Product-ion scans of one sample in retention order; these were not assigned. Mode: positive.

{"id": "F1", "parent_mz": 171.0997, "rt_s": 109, "mz_array": [110.708, 171.101], "intensity_array": [19, 999]}

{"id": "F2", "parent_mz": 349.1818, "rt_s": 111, "mz_array": [151.101, 185.079, 186.082, 190.049, 251.132, 282.849, 328.146], "intensity_array": [523, 999, 690, 420, 143, 357, 460]}

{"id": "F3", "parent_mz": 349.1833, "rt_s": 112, "mz_array": [121.099, 205.102, 237.061, 248.069, 251.117, 305.182, 306.244, 307.191, 327.160, 328.162, 329.879, 333.307, 347.227, 349.187], "intensity_array": [197, 191, 154, 191, 154, 154, 114, 123, 240, 108, 80, 141, 252, 999]}

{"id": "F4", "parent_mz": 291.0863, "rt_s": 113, "mz_array": [95.087, 123.042, 139.041, 139.085, 140.030, 144.051, 156.075, 159.091, 161.061, 169.053, 169.114, 188.073, 188.162, 205.096, 232.047, 273.230], "intensity_array": [249, 999, 539, 55, 336, 239, 110, 285, 511, 253, 235, 704, 83, 198, 299, 170]}

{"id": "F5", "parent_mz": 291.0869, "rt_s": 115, "mz_array": [97.105, 116.074, 123.046, 127.039, 139.039, 151.034, 165.056, 166.059, 179.061, 205.095, 207.066, 207.136, 237.078, 249.065, 249.181, 262.034, 289.131, 291.083], "intensity_array": [150, 186, 408, 155, 999, 199, 525, 168, 163, 125, 260, 110, 112, 153, 293, 117, 125, 839]}

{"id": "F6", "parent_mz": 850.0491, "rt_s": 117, "mz_array": [256.963, 339.950, 340.928, 411.940, 429.963, 431.951, 523.967, 543.971, 563.964, 635.968, 655.990, 675.999, 693.968, 695.978, 708.800, 808.000, 809.009, 850.050], "intensity_array": [58, 42, 63, 49, 40, 61, 67, 39, 87, 45, 59, 167, 40, 56, 40, 999, 144, 460]}

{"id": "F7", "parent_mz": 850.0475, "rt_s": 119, "mz_array": [227.927, 232.925, 234.961, 245.928, 320.925, 359.949, 411.939, 451.951, 501.001, 523.955, 543.966, 655.963, 675.990, 677.967, 695.994, 808.001, 809.009, 850.047], "intensity_array": [122, 40, 45, 42, 58, 58, 62, 58, 42, 56, 59, 120, 201, 45, 65, 999, 237, 270]}

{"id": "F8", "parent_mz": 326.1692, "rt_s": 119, "mz_array": [175.146, 177.105, 214.005, 236.177, 239.140, 253.131, 267.152, 280.164, 281.160, 281.237, 283.171, 287.277, 304.098, 305.118, 324.213], "intensity_array": [330, 338, 330, 467, 218, 282, 556, 999, 467, 403, 524, 475, 314, 282, 548]}

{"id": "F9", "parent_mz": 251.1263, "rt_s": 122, "mz_array": [97.027, 121.086, 121.104, 151.981, 193.196, 205.133, 245.097, 248.031], "intensity_array": [999, 901, 950, 753, 802, 475, 884, 835]}

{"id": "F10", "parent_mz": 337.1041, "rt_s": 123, "mz_array": [120.083, 152.022, 227.043, 245.090, 247.136, 275.085, 276.203, 310.997, 311.187, 312.057, 312.191, 313.967, 315.182, 320.171, 333.175, 335.112, 335.182, 337.106], "intensity_array": [130, 68, 118, 30, 103, 68, 61, 53, 55, 60, 60, 40, 140, 98, 45, 60, 90, 999]}

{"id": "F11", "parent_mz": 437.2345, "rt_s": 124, "mz_array": [163.074, 183.114, 192.096, 207.057, 212.114, 244.143, 251.120, 277.219, 303.186, 321.119, 343.247, 358.254, 374.070, 391.154, 395.148, 434.217, 435.131, 435.214], "intensity_array": [377, 369, 507, 461, 369, 307, 423, 407, 361, 999, 461, 415, 377, 415, 500, 469, 300, 392]}

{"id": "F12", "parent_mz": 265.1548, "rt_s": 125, "mz_array": [120.078, 133.085, 187.090, 209.121, 211.944, 215.144, 223.091, 229.132, 231.112, 233.064, 249.139, 255.072, 263.230], "intensity_array": [678, 833, 618, 464, 500, 428, 381, 999, 618, 487, 452, 476, 285]}

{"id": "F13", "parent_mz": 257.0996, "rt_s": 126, "mz_array": [86.102, 97.102, 115.091, 122.095, 125.097, 148.114, 151.090, 191.140, 199.176, 214.186, 219.209, 221.073, 221.116, 237.231, 239.103, 239.143, 241.220, 257.099], "intensity_array": [55, 84, 74, 57, 86, 54, 63, 50, 48, 50, 83, 45, 31, 97, 73, 39, 34, 999]}

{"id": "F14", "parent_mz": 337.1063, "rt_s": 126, "mz_array": [106.046, 137.055, 144.082, 167.066, 229.120, 311.193, 313.148, 315.044, 319.125, 319.280, 320.287, 331.225, 335.153, 335.207, 335.247, 337.110], "intensity_array": [127, 120, 101, 80, 33, 57, 69, 24, 69, 47, 107, 82, 66, 60, 79, 999]}

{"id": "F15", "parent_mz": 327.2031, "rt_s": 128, "mz_array": [89.054, 113.133, 121.088, 133.082, 164.031, 177.115, 213.154, 226.146, 229.153, 245.181, 267.265, 283.167, 293.184, 293.289, 300.122, 309.209, 325.230, 325.275], "intensity_array": [165, 272, 161, 999, 277, 968, 187, 250, 236, 228, 214, 187, 152, 281, 254, 223, 245, 219]}

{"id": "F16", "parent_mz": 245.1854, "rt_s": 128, "mz_array": [86.097, 87.106, 95.087, 153.088, 154.120, 160.120, 161.093, 169.123, 199.068, 199.183, 211.141, 227.160], "intensity_array": [999, 487, 357, 388, 285, 269, 331, 445, 342, 295, 311, 254]}

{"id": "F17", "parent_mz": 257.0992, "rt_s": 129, "mz_array": [124.119, 126.971, 139.112, 144.110, 168.980, 197.194, 220.212, 240.940, 245.133, 255.163, 257.101], "intensity_array": [67, 76, 80, 123, 59, 51, 68, 20, 48, 92, 999]}

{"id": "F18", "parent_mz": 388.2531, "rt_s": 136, "mz_array": [102.056, 104.071, 133.085, 148.070, 177.110, 207.144, 219.138, 222.141, 253.096, 283.139, 327.195, 369.959, 371.225, 371.263, 372.227, 386.153, 386.235, 388.248], "intensity_array": [184, 96, 203, 126, 186, 158, 171, 139, 128, 117, 177, 105, 999, 117, 90, 90, 105, 510]}

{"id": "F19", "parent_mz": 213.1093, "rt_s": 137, "mz_array": [107.050, 115.077, 125.982, 147.997, 153.094, 178.056, 181.013, 182.075, 195.149, 204.025, 213.110], "intensity_array": [83, 76, 113, 130, 76, 80, 55, 70, 123, 65, 999]}

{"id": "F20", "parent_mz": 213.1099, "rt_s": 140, "mz_array": [84.961, 164.016, 166.085, 167.075, 177.117, 213.108], "intensity_array": [133, 69, 79, 78, 92, 999]}

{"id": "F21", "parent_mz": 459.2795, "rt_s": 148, "mz_array": [89.059, 97.026, 115.038, 120.084, 133.049, 133.088, 159.081, 160.087, 173.060, 176.103, 177.112, 233.076, 239.107, 263.131, 265.162, 275.127, 457.282, 459.286], "intensity_array": [353, 218, 195, 204, 675, 405, 212, 350, 192, 215, 678, 192, 212, 439, 224, 310, 233, 999]}

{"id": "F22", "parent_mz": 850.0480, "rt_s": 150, "mz_array": [227.934, 236.957, 245.937, 297.926, 359.943, 431.963, 471.967, 523.946, 524.989, 543.964, 563.974, 565.951, 605.211, 675.975, 807.690, 807.997, 809.006, 850.045], "intensity_array": [36, 58, 57, 71, 61, 46, 52, 59, 37, 58, 40, 42, 63, 86, 47, 999, 130, 685]}

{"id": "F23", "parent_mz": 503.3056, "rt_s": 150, "mz_array": [89.056, 116.069, 131.070, 133.086, 137.066, 138.066, 177.112, 207.032, 221.141, 226.109, 239.145, 283.150, 283.181, 309.187, 430.217, 451.190, 454.202, 503.312], "intensity_array": [245, 119, 116, 774, 102, 112, 235, 127, 176, 123, 176, 112, 174, 222, 127, 102, 127, 999]}

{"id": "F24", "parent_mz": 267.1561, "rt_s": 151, "mz_array": [95.091, 127.147, 159.083, 160.082, 169.130, 178.065, 187.076, 192.011, 211.104, 216.074, 221.150, 231.095, 233.151, 242.724, 249.112, 251.131, 265.255, 267.156], "intensity_array": [50, 45, 32, 42, 34, 49, 121, 37, 46, 45, 104, 46, 51, 57, 350, 51, 47, 999]}

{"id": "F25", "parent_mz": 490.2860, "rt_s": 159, "mz_array": [103.039, 104.078, 131.071, 147.069, 177.112, 181.048, 191.095, 239.092, 249.128, 253.027, 293.101, 307.171, 313.135, 387.064, 398.226, 473.264, 474.260, 490.285], "intensity_array": [360, 96, 96, 73, 158, 144, 121, 170, 140, 80, 85, 73, 75, 86, 80, 753, 102, 999]}

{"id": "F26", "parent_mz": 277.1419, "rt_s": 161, "mz_array": [111.042, 111.114, 115.065, 155.072, 163.123, 166.089, 173.085, 174.078, 216.884, 217.108, 218.114, 219.131, 229.989, 232.225, 233.131, 241.146, 243.209, 259.095], "intensity_array": [128, 64, 70, 70, 103, 69, 136, 82, 29, 999, 150, 62, 55, 24, 102, 86, 53, 61]}

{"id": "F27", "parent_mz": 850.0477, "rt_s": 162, "mz_array": [227.924, 245.952, 307.128, 312.122, 319.940, 324.913, 359.943, 480.015, 491.123, 498.136, 563.971, 655.965, 675.969, 791.417, 808.006, 809.009, 810.008, 850.049], "intensity_array": [55, 59, 46, 55, 63, 47, 53, 48, 52, 46, 89, 50, 62, 45, 999, 292, 50, 333]}

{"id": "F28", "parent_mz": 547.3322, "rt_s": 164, "mz_array": [87.040, 103.075, 123.041, 133.086, 167.952, 168.110, 177.115, 184.145, 221.138, 239.158, 267.189, 283.182, 315.092, 391.134, 398.261, 441.264, 545.195, 547.327], "intensity_array": [76, 63, 68, 357, 70, 90, 182, 66, 148, 65, 66, 186, 68, 65, 67, 72, 83, 999]}

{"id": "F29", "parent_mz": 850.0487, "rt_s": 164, "mz_array": [215.095, 256.967, 297.136, 317.930, 346.976, 359.940, 451.950, 461.007, 513.149, 523.967, 543.974, 563.952, 675.983, 807.999, 808.998, 809.046, 809.995, 850.048], "intensity_array": [38, 38, 39, 40, 50, 65, 55, 54, 38, 42, 51, 56, 102, 999, 65, 47, 38, 343]}

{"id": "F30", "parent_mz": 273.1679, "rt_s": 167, "mz_array": [89.059, 107.073, 133.078, 134.087, 177.111, 177.165, 178.118, 181.894, 183.062, 193.051, 228.105, 248.000, 254.143, 255.154, 257.134, 271.112, 273.168], "intensity_array": [225, 178, 199, 107, 336, 139, 218, 47, 212, 97, 236, 113, 144, 58, 178, 163, 999]}

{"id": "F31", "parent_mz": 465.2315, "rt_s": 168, "mz_array": [121.033, 132.986, 159.095, 199.057, 201.120, 209.137, 247.108, 248.083, 253.153, 267.156, 303.044, 314.102, 407.199, 413.158, 448.144, 448.279, 463.184, 465.235], "intensity_array": [79, 125, 79, 107, 78, 100, 96, 107, 100, 81, 92, 90, 90, 86, 86, 106, 98, 999]}

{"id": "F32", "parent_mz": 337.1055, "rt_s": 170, "mz_array": [89.060, 95.046, 101.062, 111.119, 130.078, 164.079, 182.079, 185.124, 207.102, 267.165, 277.156, 297.008, 307.175, 315.662, 319.290, 331.216, 335.176, 337.104], "intensity_array": [129, 54, 69, 60, 51, 71, 57, 79, 112, 80, 57, 51, 50, 50, 90, 59, 76, 999]}

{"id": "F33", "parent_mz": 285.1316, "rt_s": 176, "mz_array": [97.104, 111.076, 111.119, 123.114, 133.048, 163.145, 171.063, 184.073, 184.100, 213.108, 228.151, 235.020, 243.232, 263.066, 265.238, 267.121, 269.154, 285.132], "intensity_array": [86, 162, 43, 125, 88, 91, 69, 117, 102, 104, 112, 45, 82, 75, 56, 65, 127, 999]}

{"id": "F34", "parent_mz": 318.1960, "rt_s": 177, "mz_array": [89.061, 100.073, 133.084, 155.102, 158.991, 167.034, 173.097, 177.113, 178.115, 195.125, 197.126, 204.020, 221.136, 222.141, 223.152, 273.045, 283.170, 299.149], "intensity_array": [591, 186, 999, 176, 149, 293, 234, 978, 293, 434, 202, 165, 213, 168, 200, 192, 216, 192]}

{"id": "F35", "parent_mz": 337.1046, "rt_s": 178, "mz_array": [89.059, 132.086, 171.059, 192.141, 201.076, 215.133, 242.152, 296.185, 299.183, 319.179, 319.296, 320.147, 331.218, 335.101, 335.149, 335.204, 335.262, 337.104], "intensity_array": [810, 265, 219, 192, 250, 307, 215, 188, 165, 261, 254, 188, 161, 242, 319, 242, 215, 999]}

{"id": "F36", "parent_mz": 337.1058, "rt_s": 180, "mz_array": [139.109, 161.112, 169.976, 175.100, 178.156, 226.103, 247.065, 266.118, 277.220, 301.092, 303.203, 311.186, 319.162, 321.140, 321.198, 334.238, 335.194, 337.104], "intensity_array": [117, 161, 95, 88, 26, 168, 51, 80, 88, 64, 68, 62, 46, 102, 75, 84, 112, 999]}

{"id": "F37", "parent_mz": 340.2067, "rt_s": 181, "mz_array": [87.041, 89.059, 90.064, 133.085, 151.035, 161.084, 164.101, 169.039, 177.112, 179.116, 221.138, 231.149, 240.089, 279.237, 283.172, 321.125, 322.183, 338.191], "intensity_array": [130, 838, 168, 999, 84, 190, 153, 82, 580, 111, 191, 165, 100, 140, 153, 163, 98, 197]}

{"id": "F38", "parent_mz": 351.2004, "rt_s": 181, "mz_array": [81.072, 89.059, 133.083, 163.092, 166.085, 177.116, 189.092, 202.015, 210.118, 219.095, 219.114, 221.136, 283.172, 297.938, 313.018, 325.148, 327.171, 349.193], "intensity_array": [345, 914, 999, 251, 327, 305, 336, 237, 394, 219, 255, 663, 744, 246, 246, 300, 296, 555]}

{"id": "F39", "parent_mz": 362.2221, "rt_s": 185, "mz_array": [89.059, 107.071, 127.070, 131.069, 133.084, 151.077, 167.066, 175.099, 177.111, 195.119, 201.133, 225.109, 300.193, 307.183, 313.879, 326.235, 327.209, 351.855], "intensity_array": [877, 160, 170, 176, 999, 184, 195, 296, 706, 163, 136, 264, 130, 123, 155, 181, 117, 152]}

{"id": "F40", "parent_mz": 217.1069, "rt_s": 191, "mz_array": [111.043, 155.079, 173.080, 174.885, 183.109, 217.104], "intensity_array": [124, 103, 113, 27, 99, 999]}

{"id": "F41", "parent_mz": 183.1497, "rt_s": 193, "mz_array": [105.034, 113.962, 141.958, 147.079, 156.139, 157.137, 159.971, 177.973, 183.151], "intensity_array": [54, 66, 80, 32, 484, 49, 253, 23, 999]}

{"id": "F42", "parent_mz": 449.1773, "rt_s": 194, "mz_array": [109.095, 133.088, 136.081, 164.108, 177.112, 216.103, 221.139, 233.083, 239.092, 239.152, 253.140, 281.117, 288.054, 307.045, 329.070, 351.096, 390.212, 397.252], "intensity_array": [155, 649, 102, 95, 164, 150, 140, 999, 459, 143, 92, 109, 103, 106, 91, 95, 103, 115]}

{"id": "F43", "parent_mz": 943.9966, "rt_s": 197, "mz_array": [91.056, 165.054, 209.081, 267.080, 299.131, 314.165, 377.218, 405.196, 426.759, 438.216, 440.124, 451.146, 473.206, 528.173, 633.385, 696.999, 810.166, 943.986], "intensity_array": [148, 150, 119, 140, 119, 144, 138, 109, 165, 173, 107, 115, 113, 115, 124, 171, 109, 999]}

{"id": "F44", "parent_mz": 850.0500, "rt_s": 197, "mz_array": [97.028, 187.116, 227.928, 237.948, 255.064, 339.940, 348.970, 359.948, 451.959, 525.106, 543.956, 675.985, 676.977, 695.986, 808.002, 808.989, 810.003, 850.051], "intensity_array": [55, 52, 80, 60, 51, 69, 53, 82, 59, 52, 52, 102, 66, 62, 999, 152, 66, 253]}

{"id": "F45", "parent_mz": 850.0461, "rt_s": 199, "mz_array": [123.045, 155.986, 245.939, 319.932, 320.918, 322.867, 335.129, 339.948, 401.276, 431.946, 501.000, 563.958, 583.983, 675.975, 808.001, 809.010, 810.005, 850.048], "intensity_array": [45, 44, 51, 42, 68, 43, 38, 66, 34, 70, 46, 80, 54, 216, 999, 196, 34, 278]}

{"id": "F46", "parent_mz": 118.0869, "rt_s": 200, "mz_array": [118.087, 118.119], "intensity_array": [999, 72]}

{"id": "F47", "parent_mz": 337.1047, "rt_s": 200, "mz_array": [131.070, 133.097, 162.097, 183.103, 210.099, 210.147, 223.093, 238.225, 251.087, 261.152, 271.196, 320.275, 331.222, 335.113, 335.187, 335.283, 337.104], "intensity_array": [85, 85, 49, 27, 73, 43, 93, 97, 86, 70, 68, 24, 61, 45, 246, 14, 999]}

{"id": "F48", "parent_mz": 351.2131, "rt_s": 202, "mz_array": [107.085, 139.071, 153.083, 164.117, 166.063, 177.049, 207.066, 227.125, 233.071, 235.091, 283.150, 295.096, 296.235, 307.149, 327.158, 349.159, 349.195, 351.213], "intensity_array": [28, 26, 24, 28, 28, 27, 22, 24, 40, 87, 24, 29, 28, 23, 31, 82, 56, 999]}

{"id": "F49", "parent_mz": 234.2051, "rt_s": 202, "mz_array": [164.994, 173.078, 186.188, 187.151, 195.061, 205.048, 217.109, 218.070, 234.204], "intensity_array": [89, 64, 299, 165, 89, 91, 908, 143, 999]}

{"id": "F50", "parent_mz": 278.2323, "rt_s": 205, "mz_array": [107.087, 173.902, 186.184, 187.188, 209.113, 215.018, 220.116, 223.103, 229.988, 231.085, 239.088, 257.114, 260.223, 261.159, 276.080, 278.230], "intensity_array": [78, 37, 88, 56, 88, 33, 63, 26, 95, 52, 42, 55, 72, 90, 61, 999]}

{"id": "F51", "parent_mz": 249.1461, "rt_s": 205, "mz_array": [107.067, 107.118, 115.960, 138.129, 167.068, 205.129, 245.110, 249.146], "intensity_array": [70, 47, 147, 101, 68, 124, 164, 999]}

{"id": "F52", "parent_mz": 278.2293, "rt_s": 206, "mz_array": [91.053, 125.100, 163.110, 169.128, 172.167, 191.080, 209.136, 215.138, 219.052, 226.136, 233.152, 237.112, 278.232], "intensity_array": [126, 197, 153, 159, 183, 170, 107, 57, 115, 161, 161, 134, 999]}

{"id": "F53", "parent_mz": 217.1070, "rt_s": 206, "mz_array": [111.045, 155.075, 166.831, 173.080, 181.163, 192.149, 200.132, 217.104], "intensity_array": [176, 185, 26, 528, 150, 62, 79, 999]}

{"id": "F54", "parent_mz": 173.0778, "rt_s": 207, "mz_array": [150.012, 162.313, 166.026, 171.533, 173.078], "intensity_array": [206, 52, 168, 115, 999]}

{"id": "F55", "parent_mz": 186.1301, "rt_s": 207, "mz_array": [93.073, 97.068, 114.025, 127.115, 139.072, 141.092, 146.958, 148.074, 153.054, 161.975, 163.115, 170.063, 181.120, 186.127], "intensity_array": [225, 161, 113, 135, 163, 129, 149, 108, 149, 124, 999, 39, 158, 340]}

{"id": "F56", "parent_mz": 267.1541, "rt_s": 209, "mz_array": [83.088, 123.040, 139.114, 198.010, 209.189, 224.970, 227.201, 231.173, 244.051, 249.177, 251.195], "intensity_array": [999, 462, 749, 799, 549, 687, 862, 812, 549, 462, 599]}

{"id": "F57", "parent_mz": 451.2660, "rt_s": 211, "mz_array": [85.064, 105.072, 155.095, 161.093, 177.049, 203.009, 203.133, 221.145, 247.985, 249.139, 251.129, 252.148, 292.079, 308.178, 329.660, 380.184, 394.228, 451.263], "intensity_array": [190, 281, 236, 155, 145, 158, 257, 244, 171, 139, 279, 153, 142, 169, 193, 139, 163, 999]}

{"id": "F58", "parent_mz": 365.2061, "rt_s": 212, "mz_array": [192.167, 195.098, 210.121, 213.045, 232.160, 241.144, 249.117, 267.168, 306.250, 328.240, 337.150, 346.235, 347.222, 348.212, 363.167, 363.223, 363.277], "intensity_array": [666, 904, 404, 868, 535, 725, 999, 761, 273, 749, 428, 428, 701, 392, 535, 500, 535]}

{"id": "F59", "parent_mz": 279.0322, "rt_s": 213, "mz_array": [127.016, 160.081, 161.134, 175.056, 179.088, 203.025, 204.025, 219.051, 219.200, 221.046, 261.011, 261.146, 277.110, 277.138, 279.029], "intensity_array": [999, 134, 189, 235, 229, 555, 137, 85, 209, 134, 65, 153, 150, 39, 584]}

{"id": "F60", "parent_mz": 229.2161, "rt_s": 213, "mz_array": [152.115, 155.138, 167.107, 177.136, 204.939], "intensity_array": [863, 696, 999, 848, 802]}

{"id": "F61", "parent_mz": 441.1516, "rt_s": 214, "mz_array": [95.050, 131.075, 133.086, 194.074, 199.076, 217.078, 239.088, 243.206, 267.150, 291.178, 298.210, 303.192, 313.187, 315.157, 327.208, 341.097, 439.271, 441.157], "intensity_array": [136, 104, 176, 86, 159, 96, 139, 109, 86, 136, 124, 86, 91, 91, 91, 96, 176, 999]}

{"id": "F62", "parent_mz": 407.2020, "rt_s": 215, "mz_array": [177.115, 191.114, 209.074, 215.128, 237.135, 249.113, 251.140, 284.179, 300.139, 303.193, 347.310, 361.159, 361.200, 381.121, 383.150, 389.192, 391.171, 407.198], "intensity_array": [125, 81, 107, 72, 119, 87, 131, 103, 81, 95, 83, 93, 72, 107, 95, 95, 97, 999]}

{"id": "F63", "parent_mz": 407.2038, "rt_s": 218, "mz_array": [118.052, 127.074, 176.058, 211.092, 223.167, 239.090, 251.126, 289.135, 294.133, 335.123, 347.171, 359.177, 371.214, 373.164, 388.256, 389.210, 405.190, 407.201], "intensity_array": [114, 193, 136, 163, 119, 133, 844, 163, 147, 138, 185, 130, 133, 144, 193, 122, 231, 999]}

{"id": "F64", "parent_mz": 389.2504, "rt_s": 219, "mz_array": [148.117, 169.094, 173.139, 222.994, 255.100, 269.048, 278.093, 303.201, 324.095, 325.202, 329.118, 336.239, 337.102, 353.227, 369.135, 371.136, 387.151, 389.256], "intensity_array": [87, 111, 105, 87, 155, 91, 71, 75, 81, 75, 79, 127, 77, 192, 77, 73, 145, 999]}

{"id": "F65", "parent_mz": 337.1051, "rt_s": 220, "mz_array": [109.069, 113.060, 145.078, 166.092, 179.109, 222.068, 232.136, 274.082, 277.146, 279.156, 295.093, 311.198, 330.198, 335.183, 335.211], "intensity_array": [873, 558, 351, 441, 432, 360, 540, 324, 468, 459, 639, 612, 306, 999, 306]}

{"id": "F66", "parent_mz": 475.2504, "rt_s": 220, "mz_array": [87.047, 89.060, 103.041, 117.091, 127.037, 131.067, 133.085, 161.124, 173.120, 177.113, 217.077, 232.131, 322.215, 331.171, 415.244, 417.188, 431.251, 458.240], "intensity_array": [229, 447, 225, 202, 210, 214, 999, 218, 260, 797, 229, 311, 249, 241, 311, 253, 210, 253]}

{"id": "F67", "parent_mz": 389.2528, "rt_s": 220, "mz_array": [97.063, 183.068, 187.055, 189.090, 199.023, 217.074, 235.173, 249.130, 253.090, 266.163, 279.122, 311.184, 312.191, 329.249, 343.086, 368.246, 371.168, 389.251], "intensity_array": [95, 90, 104, 81, 71, 95, 97, 138, 95, 74, 95, 102, 92, 83, 111, 126, 100, 999]}

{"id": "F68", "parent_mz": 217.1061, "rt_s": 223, "mz_array": [111.043, 127.078, 129.055, 163.156, 173.080, 175.109, 203.058, 215.120, 217.103], "intensity_array": [376, 144, 141, 188, 197, 167, 144, 123, 999]}

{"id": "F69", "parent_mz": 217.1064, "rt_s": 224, "mz_array": [95.083, 156.064, 173.061, 173.083, 183.100, 217.107], "intensity_array": [156, 153, 134, 303, 124, 999]}

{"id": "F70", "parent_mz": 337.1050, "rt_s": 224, "mz_array": [110.060, 123.078, 177.108, 219.171, 225.035, 259.121, 275.132, 277.113, 278.146, 280.165, 291.152, 318.179, 319.196, 319.297, 321.004, 332.221, 335.181, 337.109], "intensity_array": [129, 100, 105, 120, 91, 93, 89, 64, 57, 125, 79, 122, 141, 88, 114, 95, 68, 999]}

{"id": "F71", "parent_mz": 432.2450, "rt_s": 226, "mz_array": [95.082, 139.108, 143.079, 150.025, 185.125, 191.073, 215.113, 240.106, 241.113, 249.041, 297.064, 297.259, 304.116, 325.250, 379.263, 395.275, 414.211, 432.239], "intensity_array": [360, 279, 301, 329, 432, 283, 234, 279, 239, 324, 320, 243, 373, 243, 301, 310, 288, 999]}

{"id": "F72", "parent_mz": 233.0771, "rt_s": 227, "mz_array": [99.984, 111.076, 131.970, 172.060, 175.069, 217.113, 218.114, 218.197, 225.007, 233.076], "intensity_array": [191, 150, 185, 178, 160, 912, 174, 49, 129, 999]}

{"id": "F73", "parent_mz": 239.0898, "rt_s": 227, "mz_array": [95.081, 109.103, 111.116, 123.116, 151.000, 155.069, 180.975, 198.897, 205.108, 239.090], "intensity_array": [46, 54, 39, 35, 40, 31, 43, 47, 40, 999]}

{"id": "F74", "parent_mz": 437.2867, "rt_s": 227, "mz_array": [105.036, 133.083, 141.089, 171.118, 199.146, 209.083, 221.152, 223.089, 277.141, 295.084, 308.159, 312.100, 325.119, 336.161, 353.188, 435.240, 435.275, 437.288], "intensity_array": [87, 91, 135, 89, 71, 94, 97, 137, 132, 70, 97, 76, 60, 89, 60, 119, 106, 999]}

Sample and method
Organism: Homo sapiens
Instrument: maXis
Preparation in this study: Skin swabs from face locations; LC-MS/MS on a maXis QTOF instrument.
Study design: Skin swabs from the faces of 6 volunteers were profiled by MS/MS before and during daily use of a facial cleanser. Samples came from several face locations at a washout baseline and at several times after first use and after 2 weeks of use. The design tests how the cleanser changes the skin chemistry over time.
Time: day 14, 88 hours after use
Treatment: Colgate facial cleanser
Material: facial skin swab
Data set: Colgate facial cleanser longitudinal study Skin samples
